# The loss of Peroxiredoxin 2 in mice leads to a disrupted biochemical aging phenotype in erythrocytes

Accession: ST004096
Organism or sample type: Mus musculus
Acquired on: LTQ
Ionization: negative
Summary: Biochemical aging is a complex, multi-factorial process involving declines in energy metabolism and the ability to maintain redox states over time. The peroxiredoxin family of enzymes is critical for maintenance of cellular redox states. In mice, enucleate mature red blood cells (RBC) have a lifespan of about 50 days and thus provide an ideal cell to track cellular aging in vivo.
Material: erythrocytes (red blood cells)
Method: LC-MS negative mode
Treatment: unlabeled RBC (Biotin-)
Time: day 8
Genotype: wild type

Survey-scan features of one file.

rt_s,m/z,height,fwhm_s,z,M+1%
419,274.9,1.4e3,8,-,-
419,273.0,1.2e3,7,-,-
419,250.5,1.1e3,4,-,-
419,330.4,1.0e3,11,-,-
419,452.8,9.5e2,4,-,-
420,285.2,1.2e3,6,-,-
422,338.9,9.6e2,3,-,-
422,222.3,2.1e3,2,-,-
422,316.5,1.7e3,9,-,-
422,373.4,9.9e2,3,-,-
422,251.0,1.3e3,2,-,-
423,329.0,1.1e3,6,-,-
424,330.6,1.1e3,12,-,-
424,637.0,9.5e2,2,-,-
424,212.2,3.2e3,8,-,-
425,272.5,1.0e3,8,-,-
426,294.7,9.8e2,8,-,-
427,120.3,3.6e3,15,-,-
427,274.4,1.2e3,4,-,-
427,311.2,1.1e3,15,-,-
427,260.4,9.6e2,4,-,-
429,285.3,1.1e3,5,-,-
431,315.5,1.0e3,3,-,-
431,260.9,9.3e2,4,-,-
433,314.5,1.5e3,2,-,-
433,258.3,1.1e3,4,-,-
434,316.6,2.2e3,9,-,-
435,258.9,6.5e3,2,1,28
435,364.3,3.1e3,4,1,26
435,301.1,1.7e3,4,1,34
436,328.6,1.1e3,3,-,-
436,363.2,1.2e3,3,-,-
437,315.9,1.0e3,3,-,-
437,272.9,9.9e2,10,-,-
440,120.4,4.8e3,4,-,-
440,272.5,1.2e3,5,-,-
444,244.6,1.5e3,4,-,-
445,202.0,1.0e3,6,-,-
445,258.8,2.2e3,5,-,-
445,282.3,1.2e3,5,-,-
